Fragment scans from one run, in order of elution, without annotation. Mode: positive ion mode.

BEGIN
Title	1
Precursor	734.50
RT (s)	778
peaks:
> 499.0535/27
> 448.0538/35
> 448.0449/33
> 446.0497/53
> 444.0559/52
> 395.0445/25
> 393.0481/53
> 391.0512/53
> 342.0425/38
> 340.0445/84
> 338.0473/100
> 336.0533/66
> 287.0418/25
> 285.0427/34
END

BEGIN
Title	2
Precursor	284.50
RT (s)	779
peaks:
> 279.0959/13
> 279.0888/9
> 279.0841/8
> 242.2376/6
> 242.2310/9
> 242.2245/6
> 201.0416/15
> 201.0376/7
> 149.0226/35
> 149.0192/30
> 149.0123/6
> 117.0711/25
> 76.0251/7
> 75.0248/100
END

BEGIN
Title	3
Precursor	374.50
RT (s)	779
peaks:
> 338.3524/15
> 338.3447/25
> 338.3369/27
> 338.3317/19
> 303.3028/11
> 286.2172/11
> 286.2124/10
> 150.0247/9
> 149.0209/100
> 95.0842/8
> 85.1003/13
> 85.0964/9
> 71.0828/40
> 69.0673/10
END

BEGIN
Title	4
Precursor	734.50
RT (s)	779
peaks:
> 499.0554/27
> 448.0497/34
> 448.0437/28
> 446.0515/53
> 444.0518/48
> 393.0499/48
> 391.0529/54
> 342.0442/38
> 340.0436/80
> 338.0464/100
> 336.0524/61
> 287.0435/24
> 285.0443/36
> 283.0474/25
END

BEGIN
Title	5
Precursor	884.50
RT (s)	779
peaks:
> 608.0641/40
> 607.0524/49
> 606.0658/58
> 606.0485/50
> 605.0592/60
> 604.0673/37
> 555.0708/36
> 555.0541/48
> 554.0577/71
> 553.0554/100
> 552.0574/84
> 551.0603/60
> 472.5540/38
> 446.0455/38
END

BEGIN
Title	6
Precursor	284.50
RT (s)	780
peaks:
> 279.0934/11
> 242.2244/7
> 201.0415/11
> 164.8991/4
> 162.8983/4
> 150.0231/4
> 149.0210/32
> 117.0697/24
> 97.1002/4
> 81.0674/4
> 76.0240/5
> 75.0249/100
> 73.0262/3
> 69.0663/4
END

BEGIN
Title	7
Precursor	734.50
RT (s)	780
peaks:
> 499.0518/32
> 448.0493/39
> 446.0511/56
> 444.0544/50
> 393.0524/42
> 393.0440/48
> 391.0499/50
> 342.0414/41
> 340.0434/82
> 338.0461/100
> 336.0496/64
> 287.0410/26
> 285.0418/38
> 283.0497/27
END

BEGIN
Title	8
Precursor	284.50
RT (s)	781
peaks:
> 279.0983/5
> 279.0912/6
> 279.0842/6
> 242.2268/5
> 242.2202/5
> 201.0497/5
> 201.0457/8
> 201.0397/8
> 201.0377/8
> 149.0211/25
> 117.0775/5
> 117.0698/12
> 76.0253/6
> 75.0250/100
END

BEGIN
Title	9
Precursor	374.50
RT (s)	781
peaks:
> 338.3524/15
> 338.3446/21
> 338.3394/23
> 338.3343/24
> 321.3108/9
> 149.0211/100
> 95.0844/8
> 85.1018/14
> 85.0992/15
> 83.0853/9
> 75.0250/9
> 71.0843/48
> 69.0687/9
> 69.0664/8
END

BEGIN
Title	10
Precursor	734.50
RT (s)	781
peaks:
> 501.0485/28
> 499.0519/33
> 497.0562/32
> 448.0464/45
> 446.0512/70
> 444.0546/63
> 395.0433/29
> 393.0497/58
> 393.0441/54
> 391.0528/65
> 342.0415/29
> 340.0462/82
> 338.0489/100
> 336.0523/55
END

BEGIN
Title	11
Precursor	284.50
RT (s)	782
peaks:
> 279.1031/5
> 279.0913/9
> 279.0843/6
> 242.2312/5
> 242.2268/7
> 242.2224/6
> 201.0498/8
> 201.0458/9
> 149.0229/26
> 149.0194/25
> 117.0729/17
> 117.0653/9
> 76.0265/5
> 75.0238/100
END

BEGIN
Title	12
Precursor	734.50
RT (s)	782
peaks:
> 499.0522/25
> 448.0497/35
> 446.0485/50
> 444.0548/50
> 395.0491/22
> 395.0435/25
> 393.0471/50
> 391.0502/54
> 342.0417/40
> 340.0437/92
> 338.0465/100
> 336.0525/60
> 285.0445/33
> 283.0476/22
END

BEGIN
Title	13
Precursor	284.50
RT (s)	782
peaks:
> 279.1032/6
> 279.0961/14
> 279.0844/11
> 242.2313/8
> 242.2269/9
> 201.0458/15
> 201.0398/11
> 149.0211/39
> 149.0160/20
> 117.0729/22
> 117.0698/25
> 76.0253/6
> 76.0241/6
> 75.0250/100
END

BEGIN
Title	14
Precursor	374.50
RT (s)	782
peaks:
> 338.3449/15
> 338.3397/21
> 321.3085/5
> 150.0250/7
> 150.0215/6
> 149.0229/100
> 127.1493/6
> 127.1445/6
> 85.0992/17
> 83.0853/7
> 81.0688/5
> 71.0831/45
> 69.0675/8
> 69.0652/5
END

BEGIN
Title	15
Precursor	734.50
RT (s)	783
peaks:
> 499.0555/26
> 448.0468/31
> 446.0517/48
> 444.0520/45
> 395.0465/22
> 393.0473/48
> 391.0504/49
> 342.0418/42
> 340.0439/81
> 338.0466/100
> 336.0500/70
> 287.0437/24
> 285.0446/33
> 283.0453/21
END

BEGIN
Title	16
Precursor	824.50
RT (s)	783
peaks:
> 501.0522/34
> 499.0524/53
> 497.0566/44
> 448.0498/53
> 446.0487/91
> 444.0550/100
> 442.0598/26
> 395.0409/31
> 393.0473/61
> 391.0476/71
> 389.0558/26
> 340.0464/48
> 338.0466/62
> 336.0474/39
END

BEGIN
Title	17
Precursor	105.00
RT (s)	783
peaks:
> 100.9533/11
> 98.9564/31
> 94.8961/13
> 94.0625/29
> 92.8992/46
> 90.9007/98
> 81.9374/31
> 80.0510/13
> 72.9360/19
> 69.9921/9
> 67.9352/9
> 67.9306/17
> 64.9256/43
> 62.9273/100
END

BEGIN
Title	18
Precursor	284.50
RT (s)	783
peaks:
> 279.0938/10
> 242.2313/6
> 242.2247/5
> 201.0499/9
> 201.0399/10
> 149.0212/38
> 117.0699/19
> 89.0583/3
> 76.0242/5
> 75.0251/100
END

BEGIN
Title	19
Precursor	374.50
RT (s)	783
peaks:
> 338.3474/7
> 338.3370/11
> 338.3318/8
> 286.2150/5
> 150.0250/6
> 149.0212/100
> 127.1493/5
> 127.1462/6
> 85.0993/16
> 83.0841/5
> 75.0239/6
> 71.0843/58
> 69.0700/5
> 69.0676/8
END

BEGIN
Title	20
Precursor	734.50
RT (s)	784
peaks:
> 501.0488/24
> 499.0522/29
> 497.0564/25
> 448.0497/42
> 446.0515/55
> 444.0548/53
> 395.0435/25
> 393.0471/63
> 391.0475/57
> 342.0417/41
> 340.0438/87
> 338.0465/100
> 336.0500/61
> 285.0445/31
END

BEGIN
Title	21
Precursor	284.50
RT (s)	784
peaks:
> 279.0934/8
> 279.0817/6
> 242.2310/6
> 202.0448/4
> 201.0436/12
> 150.0231/4
> 149.0210/38
> 117.0712/14
> 109.0971/4
> 87.0384/3
> 76.0252/9
> 75.0249/100
> 71.0830/4
> 69.0686/4
END

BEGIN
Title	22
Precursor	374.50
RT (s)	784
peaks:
> 338.3419/9
> 338.3341/8
> 338.3263/4
> 167.0361/3
> 150.0265/6
> 150.0248/6
> 149.0210/100
> 127.1459/5
> 85.1004/15
> 85.0978/13
> 83.0852/3
> 71.0842/37
> 69.0698/5
> 69.0675/5
END

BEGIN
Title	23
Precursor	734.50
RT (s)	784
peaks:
> 501.0515/24
> 499.0518/30
> 448.0463/38
> 446.0511/60
> 444.0515/51
> 395.0460/24
> 393.0468/58
> 391.0499/60
> 389.0525/24
> 342.0414/37
> 340.0435/80
> 338.0462/100
> 336.0522/56
> 285.0466/30
END

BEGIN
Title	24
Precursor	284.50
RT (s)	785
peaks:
> 279.0983/17
> 242.2355/6
> 242.2245/6
> 201.0417/17
> 150.0249/6
> 149.0211/61
> 121.0265/4
> 117.0790/6
> 117.0713/22
> 89.0582/6
> 87.0411/4
> 76.0241/4
> 75.0238/100
> 71.0842/4
END

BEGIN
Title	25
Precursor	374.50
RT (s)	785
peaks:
> 338.3369/5
> 150.0215/15
> 149.1261/4
> 149.0211/100
> 127.1444/7
> 85.0992/23
> 71.0831/56
> 69.0675/5
END

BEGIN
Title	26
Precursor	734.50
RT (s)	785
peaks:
> 499.0551/22
> 497.0562/20
> 448.0465/38
> 446.0513/52
> 444.0516/49
> 395.0433/25
> 393.0442/57
> 391.0500/57
> 389.0527/25
> 342.0415/39
> 340.0436/88
> 338.0463/100
> 336.0498/62
> 285.0444/32
END

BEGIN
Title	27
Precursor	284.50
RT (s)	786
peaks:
> 279.0964/11
> 279.0893/9
> 279.0846/8
> 242.2337/6
> 242.2271/8
> 201.0480/9
> 201.0440/14
> 201.0400/15
> 149.0248/45
> 149.0213/54
> 117.0746/15
> 117.0715/19
> 76.0242/8
> 75.0252/100
END

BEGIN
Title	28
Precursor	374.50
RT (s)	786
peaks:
> 338.3426/4
> 150.0234/7
> 149.0213/100
> 127.1463/4
> 85.1007/14
> 71.0832/36
END

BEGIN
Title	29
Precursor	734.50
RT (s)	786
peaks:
> 499.0527/26
> 497.0569/23
> 448.0472/40
> 446.0490/55
> 444.0553/49
> 395.0468/21
> 395.0412/22
> 393.0476/53
> 391.0507/54
> 342.0421/39
> 340.0441/80
> 338.0468/100
> 336.0503/56
> 285.0448/29
END

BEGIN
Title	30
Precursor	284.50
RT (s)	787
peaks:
> 279.0891/16
> 242.2226/6
> 202.0431/5
> 201.0439/20
> 162.9022/5
> 150.0250/6
> 149.0195/65
> 117.0714/23
> 89.0556/6
> 87.0399/6
> 76.0217/6
> 75.0226/100
> 73.0263/5
> 71.0831/5
END

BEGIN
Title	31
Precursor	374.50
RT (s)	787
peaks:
> 366.3764/3
> 366.3710/4
> 338.3346/3
> 150.0320/4
> 150.0250/9
> 150.0216/10
> 149.0212/100
> 127.1461/5
> 85.0993/26
> 71.0831/49
END

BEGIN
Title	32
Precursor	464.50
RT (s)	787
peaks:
> 179.0395/33
> 179.0338/24
> 177.0407/42
> 151.0236/22
> 151.0218/22
> 150.0250/38
> 150.0216/35
> 149.0212/100
> 127.1461/22
> 85.1019/38
> 85.0980/40
> 85.0954/27
> 71.0843/68
> 71.0807/51
END

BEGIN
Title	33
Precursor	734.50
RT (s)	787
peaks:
> 501.0490/25
> 499.0524/30
> 497.0535/24
> 448.0499/39
> 446.0487/55
> 444.0520/51
> 395.0465/27
> 393.0501/51
> 391.0504/56
> 342.0392/35
> 340.0439/81
> 338.0466/100
> 336.0501/61
> 285.0446/26
END

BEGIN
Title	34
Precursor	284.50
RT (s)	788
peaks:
> 279.0986/11
> 279.0939/11
> 279.0868/12
> 279.0821/9
> 242.2270/6
> 201.0499/14
> 201.0459/17
> 149.0333/10
> 149.0212/63
> 117.0775/6
> 117.0699/16
> 89.0570/7
> 76.0229/6
> 75.0238/100
END

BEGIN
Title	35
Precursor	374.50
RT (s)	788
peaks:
> 366.3711/4
> 150.0285/6
> 150.0233/9
> 149.0212/100
> 127.1445/5
> 127.1414/3
> 85.0993/19
> 71.0831/33
END

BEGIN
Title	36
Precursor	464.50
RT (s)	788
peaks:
> 340.0466/18
> 285.0471/18
> 179.0357/35
> 177.0388/35
> 151.0270/23
> 150.0233/51
> 149.0195/100
> 133.0877/18
> 127.1445/20
> 89.0583/18
> 86.1041/17
> 85.0980/72
> 72.0868/20
> 71.0843/86
END

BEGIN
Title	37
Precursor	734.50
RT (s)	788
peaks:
> 499.0526/26
> 497.0568/23
> 448.0500/35
> 446.0488/53
> 444.0521/50
> 395.0438/23
> 393.0502/47
> 391.0533/49
> 391.0477/52
> 342.0419/36
> 340.0440/81
> 338.0467/100
> 336.0501/59
> 285.0447/31
END

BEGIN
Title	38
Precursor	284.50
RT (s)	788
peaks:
> 279.1027/8
> 279.0909/15
> 279.0862/11
> 279.0815/8
> 201.0515/9
> 201.0475/13
> 201.0455/13
> 201.0415/15
> 201.0355/8
> 150.0247/9
> 149.0226/92
> 117.0743/22
> 117.0712/26
> 75.0249/100
END

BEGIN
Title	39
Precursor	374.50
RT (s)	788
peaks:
> 150.0247/4
> 149.0209/100
> 127.1459/5
> 85.0991/25
> 71.0842/51
END

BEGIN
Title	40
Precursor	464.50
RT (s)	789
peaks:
> 441.2821/12
> 239.1475/11
> 179.0410/18
> 177.0441/16
> 177.0366/13
> 151.0285/23
> 150.0265/37
> 149.0192/97
> 127.1459/20
> 89.0595/12
> 86.1027/18
> 85.0978/51
> 72.0866/20
> 71.0830/100
END

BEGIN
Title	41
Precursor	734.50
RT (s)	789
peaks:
> 499.0544/35
> 497.0555/28
> 448.0459/42
> 446.0507/65
> 444.0540/64
> 395.0484/27
> 393.0464/56
> 391.0495/63
> 389.0549/26
> 342.0411/38
> 340.0457/86
> 338.0485/100
> 336.0519/61
> 285.0440/31
END

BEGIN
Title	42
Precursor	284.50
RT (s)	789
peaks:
> 279.0979/12
> 279.0885/16
> 201.0515/12
> 201.0475/12
> 201.0435/12
> 201.0395/8
> 150.0266/7
> 150.0231/10
> 149.0228/70
> 149.0193/70
> 117.0774/7
> 117.0729/14
> 117.0698/11
> 75.0251/100
END

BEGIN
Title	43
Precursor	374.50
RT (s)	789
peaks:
> 150.0231/4
> 149.0210/100
> 127.1460/4
> 85.0993/25
> 71.0843/49
END

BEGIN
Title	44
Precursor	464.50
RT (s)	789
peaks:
> 441.2849/21
> 179.0354/17
> 177.0404/18
> 151.0268/23
> 150.0249/46
> 149.1312/13
> 149.0210/100
> 133.0827/13
> 127.1460/44
> 89.0583/11
> 86.1015/14
> 85.1006/67
> 72.0880/24
> 71.0843/94
END

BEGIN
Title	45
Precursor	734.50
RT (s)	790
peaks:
> 499.0541/29
> 497.0521/23
> 448.0516/40
> 448.0457/37
> 446.0505/55
> 444.0538/57
> 395.0455/27
> 393.0491/55
> 391.0522/55
> 342.0436/41
> 340.0431/83
> 338.0458/100
> 336.0493/61
> 285.0440/30
END

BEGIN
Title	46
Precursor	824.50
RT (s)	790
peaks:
> 605.0609/44
> 603.0641/40
> 552.0493/44
> 550.0626/37
> 501.0476/70
> 499.0510/100
> 497.0552/82
> 448.0486/50
> 446.0475/67
> 444.0508/79
> 442.0557/34
> 393.0435/34
> 391.0550/34
> 338.0484/36
END

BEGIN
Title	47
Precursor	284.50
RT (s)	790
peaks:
> 280.0932/5
> 279.0932/18
> 242.2198/7
> 201.0455/23
> 150.0248/8
> 149.0227/100
> 117.0713/28
> 89.0569/7
> 87.0398/6
> 85.0979/7
> 81.0688/5
> 76.0228/5
> 75.0250/95
> 71.0842/12
END

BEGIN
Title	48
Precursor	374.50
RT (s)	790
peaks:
> 150.0230/3
> 149.0209/100
> 127.1459/6
> 85.0992/29
> 71.0842/47
END

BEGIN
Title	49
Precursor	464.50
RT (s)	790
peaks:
> 441.2939/18
> 151.0285/21
> 151.0250/22
> 150.0282/31
> 150.0248/47
> 149.0227/80
> 127.1459/27
> 127.1412/16
> 86.1040/15
> 85.1044/29
> 85.0979/56
> 72.0879/31
> 72.0855/19
> 71.0842/100
END

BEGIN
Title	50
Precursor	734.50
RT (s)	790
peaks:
> 499.0543/29
> 448.0458/30
> 446.0506/56
> 444.0598/44
> 444.0539/41
> 393.0492/37
> 393.0435/37
> 391.0467/42
> 342.0463/29
> 342.0410/32
> 340.0431/76
> 338.0458/100
> 336.0518/56
> 285.0440/38
END

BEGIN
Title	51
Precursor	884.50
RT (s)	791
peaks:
> 606.0539/56
> 605.0543/56
> 555.0462/51
> 554.0530/94
> 553.0608/100
> 552.0562/98
> 551.0524/71
> 500.0505/48
> 499.0480/46
> 473.5440/50
> 472.5500/64
> 471.5448/45
> 446.0506/63
> 445.0532/61
END

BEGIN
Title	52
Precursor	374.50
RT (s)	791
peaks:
> 150.0232/4
> 149.0211/100
> 127.1461/6
> 85.0993/26
> 71.0844/42
END

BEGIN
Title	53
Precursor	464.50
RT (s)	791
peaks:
> 441.2942/14
> 179.0393/25
> 177.0405/22
> 177.0368/14
> 151.0287/14
> 150.0249/38
> 149.0246/80
> 149.0211/100
> 127.1477/29
> 127.1429/20
> 85.0980/58
> 72.0904/15
> 72.0868/16
> 71.0844/99
END

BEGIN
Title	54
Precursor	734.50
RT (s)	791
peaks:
> 499.0514/36
> 448.0520/31
> 446.0568/45
> 446.0508/46
> 444.0571/39
> 444.0511/44
> 393.0466/40
> 391.0525/41
> 391.0469/40
> 342.0439/38
> 340.0433/78
> 338.0461/100
> 336.0521/62
> 285.0418/39
END

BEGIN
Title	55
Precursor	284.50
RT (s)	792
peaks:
> 279.1036/10
> 279.0989/15
> 279.0942/23
> 279.0895/27
> 201.0525/11
> 201.0465/21
> 201.0425/17
> 150.0275/11
> 150.0224/11
> 149.0220/100
> 117.0784/13
> 117.0707/20
> 117.0677/11
> 75.0247/90
END

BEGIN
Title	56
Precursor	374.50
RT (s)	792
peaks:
> 150.0258/3
> 149.0220/100
> 127.1470/5
> 85.1001/28
> 71.0839/50
END

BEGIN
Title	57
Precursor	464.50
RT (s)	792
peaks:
> 151.0313/16
> 151.0244/17
> 150.0310/15
> 150.0241/28
> 149.0220/100
> 127.1470/14
> 86.1037/15
> 85.1027/45
> 85.1001/44
> 85.0962/18
> 72.0912/12
> 72.0888/15
> 72.0864/14
> 71.0839/76
END

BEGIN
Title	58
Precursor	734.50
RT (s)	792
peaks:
> 499.0518/24
> 448.0495/36
> 446.0513/57
> 444.0546/49
> 395.0436/28
> 393.0444/52
> 391.0503/55
> 389.0557/22
> 342.0420/40
> 340.0440/84
> 338.0468/100
> 336.0502/62
> 285.0450/31
> 283.0481/23
END

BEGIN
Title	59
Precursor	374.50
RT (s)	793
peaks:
> 150.0253/3
> 149.0215/100
> 127.1464/4
> 85.0996/25
> 71.0834/42
END

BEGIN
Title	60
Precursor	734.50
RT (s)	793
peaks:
> 448.0526/31
> 448.0466/30
> 446.0514/50
> 444.0517/43
> 395.0491/23
> 395.0435/26
> 393.0471/55
> 391.0530/54
> 342.0418/48
> 340.0439/94
> 338.0466/100
> 336.0500/68
> 285.0447/34
> 283.0478/27
END

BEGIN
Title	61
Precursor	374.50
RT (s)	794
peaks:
> 150.0236/3
> 149.0215/100
> 127.1480/3
> 85.1009/16
> 71.0846/31
END

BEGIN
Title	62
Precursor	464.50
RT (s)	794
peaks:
> 177.0409/11
> 151.0273/18
> 151.0221/15
> 150.0253/29
> 150.0218/29
> 149.0215/100
> 149.0180/89
> 127.1480/12
> 127.1432/10
> 86.1005/9
> 85.0982/38
> 72.0882/15
> 72.0858/9
> 71.0834/58
END

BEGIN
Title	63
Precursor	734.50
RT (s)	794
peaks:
> 501.0489/26
> 499.0554/32
> 497.0533/26
> 448.0468/43
> 446.0516/61
> 444.0549/60
> 395.0465/31
> 393.0473/62
> 391.0504/67
> 389.0530/26
> 342.0419/32
> 340.0466/78
> 338.0467/100
> 336.0501/47
END

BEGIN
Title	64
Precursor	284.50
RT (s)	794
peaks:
> 279.0963/13
> 279.0892/12
> 201.0541/9
> 201.0481/15
> 201.0441/11
> 150.0271/12
> 150.0236/7
> 149.0301/28
> 149.0198/70
> 117.0703/12
> 117.0672/9
> 75.0267/69
> 75.0242/100
> 71.0847/7
END

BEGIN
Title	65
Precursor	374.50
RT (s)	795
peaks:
> 150.0254/3
> 149.0215/100
> 127.1465/3
> 85.0997/15
> 71.0835/28
END

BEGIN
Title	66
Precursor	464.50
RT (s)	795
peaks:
> 441.2917/9
> 179.0416/10
> 179.0379/11
> 177.0428/8
> 177.0391/8
> 151.0274/17
> 150.0288/27
> 150.0254/26
> 150.0219/27
> 149.0215/100
> 127.1465/17
> 85.0997/35
> 72.0883/11
> 71.0835/53
END

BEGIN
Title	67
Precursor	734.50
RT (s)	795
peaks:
> 501.0516/21
> 499.0518/25
> 448.0465/32
> 446.0513/50
> 444.0546/50
> 395.0462/24
> 393.0471/50
> 391.0502/54
> 389.0528/20
> 342.0417/37
> 340.0438/80
> 338.0465/100
> 336.0500/54
> 285.0446/29
END

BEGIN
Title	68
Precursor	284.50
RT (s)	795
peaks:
> 279.1010/10
> 279.0963/14
> 279.0869/12
> 279.0822/10
> 201.0561/7
> 201.0501/11
> 201.0461/19
> 150.0271/9
> 149.0267/42
> 149.0215/72
> 117.0748/12
> 117.0702/14
> 87.0415/7
> 75.0242/100
END

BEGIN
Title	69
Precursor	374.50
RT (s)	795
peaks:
> 150.0253/3
> 149.0215/100
> 85.0983/13
> 71.0834/24
END

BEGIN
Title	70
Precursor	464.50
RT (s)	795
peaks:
> 179.0416/11
> 179.0378/12
> 177.0447/12
> 177.0409/14
> 151.0291/11
> 151.0238/11
> 150.0305/16
> 150.0253/25
> 149.0232/100
> 127.1464/22
> 86.1032/11
> 85.0996/46
> 72.0847/9
> 71.0834/60
END

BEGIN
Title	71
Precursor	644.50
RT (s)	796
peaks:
> 446.0485/36
> 393.0472/47
> 391.0586/37
> 391.0419/31
> 340.0491/75
> 340.0361/77
> 339.0458/58
> 338.0674/33
> 338.0440/100
> 336.0526/36
> 287.0414/43
> 285.0423/50
> 179.0416/36
> 177.0372/32
END

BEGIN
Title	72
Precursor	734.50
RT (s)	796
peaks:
> 499.0489/28
> 448.0466/39
> 446.0514/57
> 444.0518/51
> 395.0435/26
> 393.0472/59
> 391.0503/59
> 342.0418/45
> 340.0439/92
> 338.0466/100
> 336.0500/68
> 287.0391/23
> 285.0447/36
> 283.0478/24
END

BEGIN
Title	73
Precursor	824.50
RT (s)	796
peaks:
> 711.0410/30
> 605.0621/39
> 604.0460/29
> 554.0374/32
> 552.0571/57
> 551.0533/38
> 550.0571/40
> 501.0518/68
> 499.0457/100
> 497.0563/79
> 448.0406/36
> 446.0485/73
> 444.0488/55
> 391.0531/39
END

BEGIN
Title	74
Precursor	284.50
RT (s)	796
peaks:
> 279.0894/15
> 242.2206/5
> 201.0441/11
> 150.0217/7
> 149.0213/76
> 121.0267/5
> 117.0685/18
> 89.0571/5
> 87.0400/4
> 85.0981/4
> 76.0205/5
> 75.0239/100
> 71.0832/8
END

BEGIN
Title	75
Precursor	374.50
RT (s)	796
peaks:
> 150.0234/4
> 149.0213/100
> 127.1462/4
> 85.0994/19
> 71.0832/35
END

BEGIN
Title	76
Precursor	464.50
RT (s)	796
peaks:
> 177.0408/8
> 151.0324/6
> 151.0254/9
> 150.0234/22
> 149.0213/100
> 127.1494/8
> 127.1447/8
> 127.1415/9
> 86.1042/8
> 86.1016/7
> 85.0994/35
> 72.0856/7
> 71.0856/47
> 71.0832/55
END

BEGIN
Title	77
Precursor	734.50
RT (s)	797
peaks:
> 501.0526/30
> 499.0497/33
> 497.0570/28
> 448.0472/46
> 446.0520/64
> 444.0524/58
> 442.0572/25
> 393.0476/49
> 391.0479/51
> 342.0421/29
> 340.0442/79
> 338.0469/100
> 336.0503/55
> 285.0449/29
END

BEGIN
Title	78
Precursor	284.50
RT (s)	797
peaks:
> 279.1085/5
> 279.0991/14
> 279.0896/13
> 242.2297/5
> 201.0424/20
> 150.0221/9
> 149.0218/100
> 121.0256/5
> 117.0720/16
> 89.0575/5
> 87.0457/5
> 76.0234/5
> 75.0256/98
> 71.0848/5
END

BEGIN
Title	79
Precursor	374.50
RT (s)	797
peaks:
> 150.0256/4
> 149.0218/100
> 127.1467/4
> 85.0985/17
> 71.0836/35
END

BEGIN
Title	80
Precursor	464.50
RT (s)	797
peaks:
> 441.2983/5
> 275.1589/5
> 179.0419/5
> 177.0394/4
> 167.0297/4
> 151.0276/9
> 150.0239/27
> 149.0218/100
> 127.1483/11
> 86.1021/5
> 85.0998/29
> 72.0873/5
> 71.0907/6
> 71.0848/45
END

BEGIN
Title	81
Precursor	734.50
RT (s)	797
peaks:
> 501.0461/31
> 499.0527/36
> 497.0569/33
> 448.0472/51
> 446.0520/80
> 444.0524/68
> 395.0441/29
> 393.0477/62
> 391.0508/63
> 389.0534/28
> 342.0423/35
> 340.0444/79
> 338.0471/100
> 336.0531/53
END

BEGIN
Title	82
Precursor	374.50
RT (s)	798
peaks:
> 150.0254/4
> 150.0220/3
> 149.0216/100
> 85.0995/17
> 71.0845/29
END

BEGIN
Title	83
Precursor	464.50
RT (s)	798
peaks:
> 441.2959/3
> 441.2899/3
> 293.1803/4
> 293.1658/3
> 167.0350/5
> 167.0313/6
> 151.0291/7
> 150.0323/23
> 150.0237/52
> 149.0216/100
> 127.1465/6
> 85.0995/24
> 72.0882/4
> 71.0833/40
END

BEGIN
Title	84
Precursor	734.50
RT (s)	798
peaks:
> 448.0567/27
> 448.0508/30
> 446.0496/42
> 444.0559/41
> 395.0473/27
> 393.0481/53
> 391.0568/49
> 391.0512/51
> 342.0425/41
> 340.0446/90
> 338.0473/100
> 336.0482/62
> 287.0420/28
> 285.0452/38
END

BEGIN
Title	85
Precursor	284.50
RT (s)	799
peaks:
> 279.0981/15
> 279.0910/21
> 279.0863/17
> 279.0792/11
> 242.2331/9
> 242.2265/12
> 201.0495/16
> 201.0435/24
> 201.0375/16
> 150.0265/9
> 150.0213/18
> 149.0209/96
> 117.0697/25
> 75.0249/100
END

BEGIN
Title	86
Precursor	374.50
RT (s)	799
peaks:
> 150.0230/4
> 149.0209/100
> 85.0991/14
> 71.0830/28
END

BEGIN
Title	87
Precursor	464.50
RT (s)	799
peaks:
> 179.0391/4
> 177.0404/4
> 167.0306/4
> 151.0233/5
> 150.0248/17
> 149.0209/100
> 127.1475/5
> 86.0987/4
> 85.0991/23
> 72.0878/4
> 71.0842/39
END

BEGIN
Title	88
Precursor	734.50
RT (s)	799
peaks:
> 499.0516/22
> 448.0461/32
> 446.0479/45
> 444.0542/46
> 395.0430/27
> 393.0466/55
> 391.0497/56
> 342.0413/46
> 340.0433/88
> 338.0461/100
> 336.0495/62
> 285.0465/32
> 285.0417/32
> 283.0449/22
END

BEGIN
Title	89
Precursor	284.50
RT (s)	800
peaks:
> 279.0981/12
> 279.0863/9
> 242.2243/7
> 201.0555/8
> 201.0515/14
> 201.0435/15
> 150.0265/9
> 150.0213/8
> 149.0209/100
> 149.0175/64
> 121.0248/8
> 117.0727/13
> 75.0237/86
> 71.0817/7
END

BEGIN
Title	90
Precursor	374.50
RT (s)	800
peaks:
> 150.0230/4
> 149.0209/100
> 127.1459/4
> 85.0991/16
> 71.0841/27
END

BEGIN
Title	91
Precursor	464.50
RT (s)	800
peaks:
> 179.0372/4
> 177.0403/3
> 167.0324/5
> 151.0250/4
> 150.0230/13
> 149.0209/100
> 127.1459/8
> 86.1026/3
> 85.0991/48
> 72.0866/4
> 71.0841/79
END

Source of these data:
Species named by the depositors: Water
Preparation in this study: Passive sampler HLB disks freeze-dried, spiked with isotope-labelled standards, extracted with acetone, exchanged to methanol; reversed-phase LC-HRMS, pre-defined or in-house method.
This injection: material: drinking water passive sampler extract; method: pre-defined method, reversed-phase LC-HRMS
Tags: Network
Repository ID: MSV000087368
